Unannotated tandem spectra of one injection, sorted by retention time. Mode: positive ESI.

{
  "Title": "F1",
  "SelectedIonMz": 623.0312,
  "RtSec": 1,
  "m_z": [289.9317,290.9161,331.9436,351.9517,393.9644,413.9712,415.9669,455.9821,457.9783,475.9907,477.9856,540.0043,541.0078,558.0154,623.0317],
  "relInt": [5,4,9,6,14,10,9,13,4,14,27,73,9,23,100]
}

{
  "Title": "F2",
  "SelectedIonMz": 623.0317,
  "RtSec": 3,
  "m_z": [289.9308,331.9447,351.9518,353.9466,393.9633,413.9719,415.9653,455.9827,457.9795,475.9902,477.9859,540.0038,541.0049,558.0148,623.0316],
  "relInt": [5,6,6,4,14,10,9,14,4,16,28,73,10,22,100]
}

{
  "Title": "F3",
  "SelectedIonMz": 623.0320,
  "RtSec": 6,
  "m_z": [289.9319,331.9435,351.9514,393.9636,413.9717,415.9667,455.9828,457.9792,475.9893,477.9865,478.9853,540.0044,541.0074,558.0155,623.0325],
  "relInt": [4,8,6,16,9,9,13,4,13,28,4,72,8,24,100]
}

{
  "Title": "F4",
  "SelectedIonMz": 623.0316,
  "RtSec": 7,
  "m_z": [289.9321,331.9438,351.9521,393.9634,395.9586,413.9704,415.9675,455.9830,457.9779,475.9895,477.9851,540.0043,541.0067,558.0145,623.0315],
  "relInt": [4,7,5,12,3,8,10,13,4,14,28,71,9,23,100]
}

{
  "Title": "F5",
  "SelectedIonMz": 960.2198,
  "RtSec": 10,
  "m_z": [325.2054,339.1825,340.1875,341.1970,342.2019,343.2072,357.1925,644.0110,645.0165],
  "relInt": [3,56,10,23,4,5,10,100,14]
}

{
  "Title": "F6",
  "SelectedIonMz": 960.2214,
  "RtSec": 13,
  "m_z": [80.9134,90.9441,158.9414,339.1833,340.1853,341.1613,341.1989,342.2039,343.2150,357.1962,441.2137,644.0117,645.0184],
  "relInt": [7,4,5,42,12,3,29,6,6,9,3,100,13]
}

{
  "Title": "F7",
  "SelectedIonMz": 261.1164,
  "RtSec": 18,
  "m_z": [84.9255,135.0557,145.0739,148.9686,161.0365,161.0771,170.9991,173.0712,174.0415,175.0103,187.0938,200.9718,201.9029,217.0245,217.9958,233.0290,245.0201,261.1156],
  "relInt": [8,10,4,5,5,5,5,4,4,5,6,11,6,5,5,5,5,100]
}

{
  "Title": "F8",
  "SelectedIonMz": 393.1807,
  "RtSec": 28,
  "m_z": [123.0515,137.0339,148.9987,149.0706,159.0558,165.0694,171.0591,173.0738,177.0668,185.0764,333.1531,335.1362,361.1501,375.1671,377.1827,391.1659,391.2016,393.1804],
  "relInt": [7,7,7,8,7,7,7,8,8,7,7,8,8,14,6,34,79,100]
}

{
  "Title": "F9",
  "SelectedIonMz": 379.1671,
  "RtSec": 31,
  "m_z": [93.0387,105.0398,107.0558,119.0572,135.0535,145.0747,149.0354,149.0713,159.0933,161.0741,163.0522,173.0742,177.0690,187.0905,339.1833,377.1497,377.1867,379.1651],
  "relInt": [27,40,40,30,57,27,31,38,26,48,39,29,47,32,44,26,100,47]
}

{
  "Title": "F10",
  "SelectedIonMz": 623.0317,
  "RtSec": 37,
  "m_z": [289.9308,290.9172,331.9431,351.9512,353.9467,373.9571,393.9645,413.9702,415.9664,455.9834,457.9777,475.9902,477.9851,540.0038,541.0070,558.0155,623.0319],
  "relInt": [4,4,9,5,4,4,18,10,10,13,4,16,31,78,10,27,100]
}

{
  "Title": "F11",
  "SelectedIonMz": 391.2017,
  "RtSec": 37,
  "m_z": [135.0161,159.0571,165.0690,179.0099,205.0678,221.1006,275.1130,277.1278,291.1450,331.1415,333.1176,333.1555,343.1813,361.1884,373.1953,375.1719,389.1865,391.2017],
  "relInt": [2,3,2,2,3,2,2,2,7,4,2,2,2,3,2,6,21,100]
}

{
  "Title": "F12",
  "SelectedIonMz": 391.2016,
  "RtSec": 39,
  "m_z": [131.0596,149.0719,161.0719,165.0706,189.0711,195.0992,277.1299,291.1408,331.1399,347.1807,361.1521,361.1877,371.1726,373.1577,373.1911,375.1711,389.1854,391.2012],
  "relInt": [4,4,5,3,4,3,5,4,3,3,4,3,5,3,9,9,50,100]
}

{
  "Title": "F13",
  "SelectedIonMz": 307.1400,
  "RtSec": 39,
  "m_z": [93.0363,97.0342,109.0367,119.0548,121.0739,149.0724,159.0934,161.0719,163.0508,171.0567,175.0887,188.8963,199.1277,289.0809,289.1302,290.1275,305.1233,307.1402],
  "relInt": [4,4,4,7,3,6,3,6,3,3,4,4,4,3,8,4,8,100]
}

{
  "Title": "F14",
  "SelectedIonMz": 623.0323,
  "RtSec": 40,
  "m_z": [269.9242,287.9360,289.9309,290.9155,329.9472,331.9437,351.9508,393.9637,413.9706,415.9672,455.9820,457.9815,475.9897,477.9854,540.0039,541.0076,558.0143,623.0316],
  "relInt": [4,4,4,4,3,7,7,17,11,10,15,4,19,28,78,9,26,100]
}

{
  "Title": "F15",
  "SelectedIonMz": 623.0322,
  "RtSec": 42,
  "m_z": [269.9218,287.9347,289.9320,331.9432,351.9507,353.9483,393.9630,395.9605,413.9708,415.9664,455.9835,457.9767,475.9900,477.9849,540.0043,541.0062,558.0149,623.0316],
  "relInt": [4,4,6,8,7,4,17,4,11,11,15,5,17,31,82,9,26,100]
}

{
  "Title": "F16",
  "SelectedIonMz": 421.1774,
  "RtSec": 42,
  "m_z": [331.1437,343.1790,347.1356,359.1751,363.1667,375.1739,387.1699,389.1497,389.1868,390.1876,391.1978,403.1708,403.2052,405.1800,405.2192,419.1621,419.1977,421.1797],
  "relInt": [23,19,16,14,13,18,23,15,100,21,25,25,13,17,13,30,56,85]
}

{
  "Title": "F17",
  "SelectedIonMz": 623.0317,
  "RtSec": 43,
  "m_z": [289.9295,329.9481,331.9430,351.9506,353.9458,393.9634,395.9603,413.9712,415.9652,455.9835,457.9799,475.9899,477.9854,540.0039,541.0081,558.0161,559.0184,623.0320],
  "relInt": [4,4,8,7,4,18,4,12,10,14,5,17,31,77,10,26,4,100]
}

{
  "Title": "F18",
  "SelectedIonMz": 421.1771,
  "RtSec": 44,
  "m_z": [329.1261,333.1575,347.1350,355.1425,361.1485,373.1533,375.1359,375.1697,387.1714,389.1870,390.1933,391.1646,391.2005,403.2043,405.1821,405.2169,419.1948,421.1765],
  "relInt": [29,14,14,16,19,25,16,19,37,78,17,41,27,14,44,17,72,100]
}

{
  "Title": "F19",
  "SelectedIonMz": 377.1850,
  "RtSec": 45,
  "m_z": [105.0378,119.0576,145.0767,147.0553,147.0926,159.0572,161.0733,163.0552,165.0675,183.0964,205.0641,279.1485,317.1268,339.1853,359.1726,375.1701,375.2047,377.1855],
  "relInt": [6,12,8,8,6,6,7,7,7,6,6,6,6,7,7,20,22,100]
}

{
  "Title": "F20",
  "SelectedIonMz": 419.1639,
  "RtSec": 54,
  "m_z": [159.0176,203.0486,288.0822,302.1024,329.1248,355.1455,357.1221,357.1974,361.1571,371.1754,373.1530,383.1448,387.1724,389.1831,401.1523,403.1700,417.1785,419.1635],
  "relInt": [36,100,53,40,57,54,73,46,36,59,97,44,94,67,61,37,96,86]
}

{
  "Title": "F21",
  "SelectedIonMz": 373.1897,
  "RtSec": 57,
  "m_z": [58.9240,123.0515,145.0761,147.0926,151.0504,159.0205,171.0967,173.1136,189.0677,199.0951,228.9473,247.9181,275.1147,315.1464,317.1238,345.1952,371.1760,373.1911],
  "relInt": [5,9,8,5,8,5,6,5,7,5,7,6,5,10,9,5,66,100]
}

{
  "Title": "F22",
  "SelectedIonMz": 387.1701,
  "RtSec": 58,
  "m_z": [187.0886,188.0245,189.0317,215.0487,257.0643,258.0697,287.1075,329.1261,331.1459,341.1259,343.1406,353.1609,355.1414,356.1443,369.1603,371.1753,385.1544,387.1705],
  "relInt": [11,19,23,39,29,20,13,11,12,62,13,19,30,14,17,14,37,100]
}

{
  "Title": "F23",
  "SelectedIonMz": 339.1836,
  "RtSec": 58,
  "m_z": [95.0163,107.0572,121.0743,131.0590,133.0736,135.0540,145.0771,149.0703,151.0555,153.0676,161.0743,162.9803,171.0950,173.0739,175.0529,183.0962,319.1777,337.1879],
  "relInt": [7,13,7,8,11,8,7,13,12,9,10,7,10,9,12,7,31,100]
}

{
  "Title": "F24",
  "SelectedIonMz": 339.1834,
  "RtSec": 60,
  "m_z": [121.0728,123.0544,145.0760,147.0569,153.0670,319.1776,320.1810,337.1898,339.1850],
  "relInt": [3,5,4,3,3,27,5,100,4]
}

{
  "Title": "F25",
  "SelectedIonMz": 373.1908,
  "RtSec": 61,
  "m_z": [100.9390,143.0667,147.0922,175.0512,177.0387,177.0676,191.0559,191.0854,195.0127,210.2648,297.9785,311.9333,313.1280,353.1605,357.1870,371.1377,371.1754,373.1890],
  "relInt": [7,6,6,6,6,7,5,10,6,5,5,6,10,7,6,7,40,100]
}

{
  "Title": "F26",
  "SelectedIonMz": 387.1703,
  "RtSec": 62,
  "m_z": [131.0594,145.0788,161.0733,175.0884,189.0694,215.0480,257.0549,287.1130,313.1315,331.1425,341.1305,343.1393,355.1418,357.1617,371.1776,385.1557,385.1962,387.1727],
  "relInt": [7,7,8,7,9,7,7,11,9,15,11,12,9,11,17,11,14,100]
}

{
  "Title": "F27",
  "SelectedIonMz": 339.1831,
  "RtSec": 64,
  "m_z": [105.0378,153.0684,161.0750,319.1778,320.1797,337.1880],
  "relInt": [3,4,3,36,5,100]
}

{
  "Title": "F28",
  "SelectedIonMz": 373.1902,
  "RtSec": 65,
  "m_z": [111.0137,119.0563,133.0751,163.0515,180.9955,199.0914,215.1266,228.9488,247.9173,275.1186,313.1290,314.1257,315.1060,341.1570,353.1599,355.1779,371.1736,373.1904],
  "relInt": [5,5,5,6,5,5,5,5,7,6,11,5,8,6,9,8,52,100]
}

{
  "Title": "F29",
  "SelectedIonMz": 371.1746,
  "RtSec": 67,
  "m_z": [100.9397,119.0570,131.0580,147.0583,149.0720,151.0521,159.0934,171.0939,188.8990,203.0466,209.1112,313.1249,315.1078,327.9502,353.1651,369.1638,369.1968,371.1757],
  "relInt": [9,9,8,9,11,7,9,7,7,6,6,9,6,6,8,13,12,100]
}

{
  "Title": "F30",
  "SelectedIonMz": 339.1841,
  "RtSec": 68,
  "m_z": [107.0552,121.0736,153.0659,159.0559,161.0728,319.1771,320.1852,337.1887,339.1867],
  "relInt": [3,3,4,5,5,35,5,100,9]
}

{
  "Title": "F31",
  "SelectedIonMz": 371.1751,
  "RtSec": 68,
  "m_z": [83.0153,105.0400,119.0568,121.0359,121.0731,133.0738,135.0528,137.0730,143.0586,145.0748,189.0726,189.1071,247.9196,269.9205,313.1285,355.9427,369.1613,371.1724],
  "relInt": [5,5,8,5,8,9,10,6,6,8,7,5,6,7,11,7,37,100]
}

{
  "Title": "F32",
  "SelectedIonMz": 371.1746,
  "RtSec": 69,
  "m_z": [80.9985,105.0416,107.0567,133.0751,149.0739,157.0736,165.0680,169.0826,175.0945,177.0699,209.1100,270.9616,313.1305,353.1627,355.1758,355.9444,369.1599,371.1749],
  "relInt": [6,7,5,7,8,5,7,6,7,6,6,5,15,6,10,8,40,100]
}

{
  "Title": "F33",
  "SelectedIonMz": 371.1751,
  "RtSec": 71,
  "m_z": [95.0540,105.0383,111.0516,123.0524,127.0487,143.0598,145.0782,151.0492,162.0782,173.1140,175.0553,192.0896,224.9222,277.9686,323.1495,328.1480,369.1598,371.1757],
  "relInt": [12,9,19,10,8,10,11,8,8,10,8,9,8,8,7,8,77,100]
}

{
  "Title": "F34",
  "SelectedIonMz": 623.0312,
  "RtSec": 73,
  "m_z": [289.9312,331.9445,351.9507,353.9460,393.9642,413.9708,415.9667,455.9821,457.9788,475.9904,477.9853,478.9835,540.0042,541.0077,558.0147,623.0319],
  "relInt": [6,9,7,4,20,11,12,16,4,18,32,4,84,9,27,100]
}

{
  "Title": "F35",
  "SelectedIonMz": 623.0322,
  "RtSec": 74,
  "m_z": [269.9220,289.9296,290.9160,331.9435,351.9526,373.9572,393.9637,413.9714,415.9659,455.9835,457.9797,475.9906,477.9851,540.0047,541.0079,558.0152,623.0320],
  "relInt": [4,5,4,10,6,4,17,11,10,17,5,18,31,76,9,25,100]
}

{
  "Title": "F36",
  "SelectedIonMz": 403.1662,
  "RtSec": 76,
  "m_z": [257.0646,301.1239,303.1093,313.1399,329.1253,341.2003,343.1432,359.1432,359.1737,369.1597,370.1654,371.1723,373.1537,385.1543,387.1714,401.1544,401.1850,403.1659],
  "relInt": [9,4,4,4,8,5,4,4,7,100,27,8,6,4,11,4,12,23]
}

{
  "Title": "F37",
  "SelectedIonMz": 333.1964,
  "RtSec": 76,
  "m_z": [93.0378,105.0381,119.0571,131.0588,133.0742,135.0538,143.0610,145.0769,149.0714,157.0767,159.0559,159.0932,161.0726,163.0867,171.0952,173.0735,175.0883,201.1091],
  "relInt": [39,48,65,53,39,100,62,48,63,62,39,41,62,40,42,52,73,50]
}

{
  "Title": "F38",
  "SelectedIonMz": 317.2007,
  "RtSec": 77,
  "m_z": [93.0373,105.0393,107.0552,119.0570,131.0589,133.0746,143.0612,145.0763,147.0909,157.0770,159.0568,159.0923,161.0728,171.0949,173.0753,175.0902,183.0973,217.1044],
  "relInt": [54,94,51,96,100,56,61,79,51,71,76,53,63,48,65,71,54,41]
}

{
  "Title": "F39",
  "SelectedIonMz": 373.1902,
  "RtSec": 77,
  "m_z": [145.0774,147.0539,159.0912,161.0709,173.0768,177.0645,203.0499,226.0790,309.1388,313.1316,327.1452,328.1462,341.1651,343.1400,353.1637,355.1802,371.1757,373.1899],
  "relInt": [9,8,7,9,9,8,19,14,13,12,41,11,18,9,11,7,57,100]
}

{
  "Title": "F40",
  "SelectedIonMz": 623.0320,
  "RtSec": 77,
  "m_z": [289.9307,291.9259,331.9434,351.9510,353.9475,393.9634,395.9602,413.9721,415.9667,455.9821,457.9794,475.9894,477.9853,478.9832,540.0044,541.0063,558.0159,623.0319],
  "relInt": [5,4,10,6,4,16,4,11,11,15,5,17,29,4,81,11,25,100]
}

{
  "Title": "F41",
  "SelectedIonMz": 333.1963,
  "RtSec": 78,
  "m_z": [105.0391,107.0558,119.0571,121.0369,131.0587,133.0743,135.0545,145.0767,149.0710,157.0775,159.0935,161.0728,163.0887,171.0940,173.0733,175.0899,201.1084,213.1100],
  "relInt": [62,48,72,44,46,54,100,91,87,92,52,75,64,62,92,77,45,45]
}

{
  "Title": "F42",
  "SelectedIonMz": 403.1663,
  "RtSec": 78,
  "m_z": [119.0554,257.0659,299.1485,315.1477,329.1247,341.1301,341.2004,347.1373,359.1738,369.1582,370.1633,371.1733,373.1499,385.1562,387.1699,401.1513,401.1898,403.1647],
  "relInt": [16,14,15,14,16,20,18,18,26,100,20,22,26,14,25,23,59,97]
}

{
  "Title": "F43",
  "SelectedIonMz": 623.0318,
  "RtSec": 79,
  "m_z": [269.9226,289.9293,331.9432,351.9503,353.9466,373.9575,393.9632,395.9602,413.9719,415.9662,455.9826,457.9789,475.9897,477.9855,540.0037,541.0068,558.0150,623.0308],
  "relInt": [4,6,11,7,5,4,19,4,13,12,17,5,20,32,81,9,29,100]
}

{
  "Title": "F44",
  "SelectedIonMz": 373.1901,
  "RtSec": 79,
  "m_z": [105.0415,109.0344,117.0404,119.0551,121.0731,135.0538,162.0808,189.0744,203.0490,309.1261,311.1500,313.1278,314.1327,327.1463,341.1621,353.1684,371.1750,373.1916],
  "relInt": [6,6,5,5,5,5,6,5,8,5,6,9,7,22,19,9,53,100]
}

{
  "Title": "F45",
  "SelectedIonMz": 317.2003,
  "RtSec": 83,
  "m_z": [93.0371,95.0161,105.0395,107.0552,119.0572,133.0738,135.0536,143.0599,145.0755,147.0560,149.0711,157.0782,161.0728,171.0939,173.0745,173.1101,175.0901,183.0964],
  "relInt": [52,41,100,61,95,75,44,63,99,52,72,73,95,44,82,43,80,43]
}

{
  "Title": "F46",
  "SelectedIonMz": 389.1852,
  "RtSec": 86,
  "m_z": [189.0690,257.0616,273.1299,289.1263,313.1324,313.1628,325.1732,329.1615,341.1593,342.1635,343.1534,355.1779,357.1528,359.1739,371.1753,373.1877,387.1703,389.1859],
  "relInt": [6,7,6,7,6,7,6,8,11,7,5,36,7,7,12,9,34,100]
}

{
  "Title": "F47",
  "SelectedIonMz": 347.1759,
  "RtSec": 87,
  "m_z": [105.0405,109.0349,119.0565,133.0745,135.0547,137.0335,145.0759,147.0554,149.0706,157.0777,159.0562,161.0730,163.0520,165.0679,175.0534,175.0902,177.0708,189.0701],
  "relInt": [73,46,100,57,84,72,56,81,65,65,47,73,59,78,79,61,68,65]
}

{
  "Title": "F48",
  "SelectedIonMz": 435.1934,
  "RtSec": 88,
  "m_z": [151.0476,165.0716,245.1008,361.1496,371.1388,372.1424,373.1903,385.1516,387.1749,389.1429,389.1893,401.1886,403.1613,417.1793,418.1871,433.1839,433.2089,435.1950],
  "relInt": [16,15,28,19,100,14,40,20,15,15,14,24,21,58,20,23,23,57]
}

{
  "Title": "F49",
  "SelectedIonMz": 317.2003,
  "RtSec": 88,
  "m_z": [105.0399,107.0541,119.0579,121.0740,131.0576,133.0751,135.0537,143.0590,145.0752,149.0719,157.0780,159.0924,161.0740,171.0941,173.0726,175.0906,177.0694,185.1123],
  "relInt": [56,46,59,34,35,69,36,40,47,32,43,38,100,51,37,51,40,35]
}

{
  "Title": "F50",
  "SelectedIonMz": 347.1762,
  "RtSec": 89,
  "m_z": [105.0390,107.0551,119.0568,123.0531,131.0580,133.0739,135.0542,137.0329,143.0590,145.0757,147.0547,149.0717,161.0724,163.0531,165.0681,175.0552,189.0716,203.0880],
  "relInt": [72,56,100,52,87,52,97,56,54,60,81,67,61,52,56,57,54,53]
}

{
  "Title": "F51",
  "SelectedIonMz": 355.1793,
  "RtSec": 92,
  "m_z": [93.0370,107.0547,109.0732,121.0711,131.0563,133.0757,135.0549,149.0707,153.0663,157.0768,159.0561,162.9803,163.0854,213.1136,226.1450,245.1514,353.1859,355.1793],
  "relInt": [6,7,5,9,4,6,8,6,4,9,8,5,4,5,4,4,5,100]
}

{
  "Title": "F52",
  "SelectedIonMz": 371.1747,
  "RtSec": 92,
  "m_z": [84.9275,95.0549,119.0576,121.0354,123.0132,123.0507,133.0364,157.0759,161.0714,203.0501,206.9100,271.9178,299.1473,313.1297,343.1727,355.1779,369.1575,371.1750],
  "relInt": [6,5,5,7,6,12,5,8,7,5,6,8,6,7,6,12,39,100]
}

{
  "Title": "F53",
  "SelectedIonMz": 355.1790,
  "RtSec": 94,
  "m_z": [79.0204,90.9410,96.9986,97.0331,105.0381,119.0563,133.0729,135.0532,159.0585,159.0995,165.0466,171.0971,175.1254,196.9931,233.0548,257.0629,317.1905,355.1778],
  "relInt": [6,6,6,5,12,10,6,6,5,5,6,6,5,5,5,5,5,100]
}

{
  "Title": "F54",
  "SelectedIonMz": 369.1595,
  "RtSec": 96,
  "m_z": [91.0205,93.0368,105.0402,107.0554,109.0372,121.0365,121.0729,123.0535,135.0552,145.0774,147.0940,151.0505,159.0531,173.0725,185.1133,313.1303,353.1606,369.1572],
  "relInt": [10,12,9,9,10,8,12,11,15,10,14,10,10,9,11,9,10,100]
}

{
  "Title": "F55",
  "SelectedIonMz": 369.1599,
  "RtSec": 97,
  "m_z": [105.0402,107.0564,109.0401,119.0567,121.0758,131.0609,133.0744,135.0558,147.0558,149.0716,157.0773,163.0524,188.8970,199.1327,313.1307,353.1599,367.1573,369.1591],
  "relInt": [12,8,6,7,8,11,7,7,6,14,12,6,7,6,7,7,7,100]
}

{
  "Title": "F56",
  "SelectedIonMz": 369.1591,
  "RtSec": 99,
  "m_z": [105.0408,107.0552,119.0564,121.0717,135.0566,137.0672,139.0501,143.0606,147.0559,149.0695,151.0525,151.0873,155.0600,159.0942,175.0589,175.0899,313.1322,369.1590],
  "relInt": [5,3,6,4,5,3,4,3,4,4,7,3,3,4,4,3,3,100]
}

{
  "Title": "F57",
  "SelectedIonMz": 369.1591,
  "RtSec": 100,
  "m_z": [91.0215,95.0533,105.0389,109.0324,119.0552,121.0712,127.0462,151.0488,159.0944,161.0725,161.1092,165.0686,166.0721,175.0913,313.1295,351.1474,353.1623,369.1597],
  "relInt": [3,5,9,4,7,5,3,3,4,6,4,4,3,4,3,4,5,100]
}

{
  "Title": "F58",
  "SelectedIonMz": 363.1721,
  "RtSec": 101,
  "m_z": [95.0543,105.0384,107.0556,119.0565,121.0367,123.0518,131.0580,135.0531,145.0781,147.0564,151.0513,161.0740,165.0697,169.0806,175.0547,177.0689,191.0865,361.1906],
  "relInt": [36,59,42,44,46,40,50,74,38,65,36,37,84,36,49,100,35,41]
}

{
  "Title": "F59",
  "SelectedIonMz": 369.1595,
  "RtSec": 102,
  "m_z": [93.0374,100.9399,105.0382,107.0547,119.0574,121.0737,123.0530,133.0739,145.0377,145.0745,149.0713,151.0500,247.9149,255.1240,325.1631,351.1427,353.1713,369.1588],
  "relInt": [8,5,5,4,4,4,5,4,4,5,4,5,5,4,8,14,4,100]
}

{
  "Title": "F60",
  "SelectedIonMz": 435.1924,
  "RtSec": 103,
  "m_z": [235.1186,277.0972,278.0991,289.0934,321.1202,322.1251,333.1260,369.1544,371.1400,373.1903,375.2079,387.1717,389.1581,401.1893,403.1914,405.1790,417.1735,433.2119],
  "relInt": [6,6,10,11,100,14,7,9,23,14,14,7,7,6,10,13,9,17]
}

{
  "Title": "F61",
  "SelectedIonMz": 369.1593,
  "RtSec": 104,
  "m_z": [99.0137,109.0352,119.0572,121.0721,123.0534,133.0742,137.0674,143.0592,145.0755,147.0586,149.0708,171.0944,175.0893,325.1325,325.1662,351.1456,352.1529,369.1587],
  "relInt": [5,7,6,5,6,12,6,7,10,8,5,5,6,6,6,13,5,100]
}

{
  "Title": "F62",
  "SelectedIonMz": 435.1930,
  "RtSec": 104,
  "m_z": [163.0471,235.1136,263.0763,289.0938,321.1214,322.1257,331.1425,371.1393,372.1427,373.1938,375.1646,387.1729,389.1810,403.1941,417.1826,433.1724,433.2055,435.1922],
  "relInt": [8,8,9,18,100,14,11,25,8,8,9,10,12,11,15,9,18,19]
}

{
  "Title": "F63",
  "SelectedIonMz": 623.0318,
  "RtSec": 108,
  "m_z": [289.9309,331.9445,351.9507,353.9458,393.9637,395.9600,413.9703,415.9670,455.9838,457.9806,475.9895,477.9856,540.0038,541.0085,558.0149,623.0315],
  "relInt": [6,10,6,4,20,4,11,11,14,6,19,31,85,9,27,100]
}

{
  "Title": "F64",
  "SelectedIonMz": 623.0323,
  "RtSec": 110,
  "m_z": [289.9299,290.9152,291.9275,331.9432,351.9515,393.9638,395.9597,413.9705,415.9655,455.9830,457.9792,475.9908,477.9867,478.9839,540.0041,541.0084,558.0145,623.0312],
  "relInt": [5,4,4,9,6,18,4,10,11,15,4,17,28,4,80,9,23,100]
}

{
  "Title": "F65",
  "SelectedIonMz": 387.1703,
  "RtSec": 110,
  "m_z": [189.0700,215.0490,287.1102,289.1307,317.1243,325.2121,329.1263,329.1732,341.1216,355.1450,357.1520,359.1726,369.1621,369.1917,371.1701,385.1620,385.1873,387.1727],
  "relInt": [8,16,8,9,9,10,47,9,15,9,11,14,28,24,22,38,39,100]
}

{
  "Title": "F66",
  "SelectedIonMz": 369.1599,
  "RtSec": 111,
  "m_z": [95.0501,105.0401,107.0555,133.0755,139.0474,145.0782,149.0700,151.0500,157.0797,158.0801,161.0746,162.0788,167.0414,171.0997,224.9248,297.1761,353.1744,369.1577],
  "relInt": [14,10,12,20,17,12,16,9,19,8,13,11,8,8,10,9,13,100]
}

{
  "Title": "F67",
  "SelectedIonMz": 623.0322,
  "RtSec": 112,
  "m_z": [125.9631,289.9316,331.9449,351.9511,393.9643,395.9595,413.9708,415.9661,455.9832,457.9777,475.9888,477.9858,478.9841,540.0035,541.0048,558.0146,623.0319],
  "relInt": [4,4,9,6,15,4,12,10,15,5,19,29,4,79,10,25,100]
}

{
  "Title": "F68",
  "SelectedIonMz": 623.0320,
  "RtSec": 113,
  "m_z": [289.9317,331.9442,351.9519,353.9470,393.9644,395.9573,413.9702,415.9664,455.9818,457.9808,475.9892,477.9849,540.0042,541.0073,558.0143,623.0314],
  "relInt": [6,9,6,5,17,3,10,11,15,4,17,28,79,9,25,100]
}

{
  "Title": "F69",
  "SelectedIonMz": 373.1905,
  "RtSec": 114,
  "m_z": [93.0362,106.9802,161.0752,179.0475,191.0839,233.0942,257.0593,260.1277,287.1468,297.9828,301.1651,316.1530,333.9422,345.1945,353.1653,355.1778,371.1721,373.1903],
  "relInt": [4,2,5,2,6,3,2,3,2,3,6,9,2,2,2,3,29,100]
}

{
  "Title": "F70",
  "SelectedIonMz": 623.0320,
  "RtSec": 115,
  "m_z": [289.9312,331.9436,351.9505,353.9482,373.9583,393.9637,395.9584,413.9713,415.9665,455.9825,457.9777,475.9909,477.9859,478.9762,540.0037,541.0078,558.0144,623.0321],
  "relInt": [5,9,6,4,4,18,4,9,10,15,5,14,30,4,78,9,25,100]
}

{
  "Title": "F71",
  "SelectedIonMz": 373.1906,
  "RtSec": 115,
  "m_z": [79.0196,93.0387,107.0547,109.0343,149.0699,175.0882,185.1135,187.0938,233.0981,248.9584,269.1376,273.1313,313.1339,315.1451,343.1819,353.1581,371.1738,373.1913],
  "relInt": [6,5,5,5,7,8,6,7,6,5,6,5,6,6,8,8,75,100]
}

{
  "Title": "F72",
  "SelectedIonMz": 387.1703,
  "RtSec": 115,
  "m_z": [149.0329,215.0493,299.1113,313.1292,325.2029,327.1438,329.1340,341.1605,343.1400,353.1668,355.1400,355.1812,369.1584,369.1970,371.1780,385.1552,385.1974,387.1695],
  "relInt": [14,53,12,16,19,11,12,10,14,11,24,14,19,10,18,31,23,100]
}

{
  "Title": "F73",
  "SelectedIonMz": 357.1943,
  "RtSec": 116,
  "m_z": [93.0367,107.0538,121.0743,125.0687,131.0584,151.0506,153.0274,165.1005,185.0759,223.1296,275.1129,285.9061,339.1798,355.1384,355.1810,355.2155,357.1958],
  "relInt": [5,6,5,6,4,6,4,4,5,5,4,4,6,4,22,21,100]
}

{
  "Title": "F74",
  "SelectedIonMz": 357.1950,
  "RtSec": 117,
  "m_z": [107.0548,119.0583,123.0518,131.0572,135.0557,151.0891,159.0941,169.0768,187.0953,189.0736,191.0835,196.8834,285.1643,339.1749,355.1775,355.2157,357.1952],
  "relInt": [8,5,5,4,7,4,4,4,6,4,4,5,5,9,23,29,100]
}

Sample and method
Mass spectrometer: maXis
Run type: standard
Title: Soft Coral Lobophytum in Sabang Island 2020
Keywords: Soft Coral, Diterpene, Cembranoids
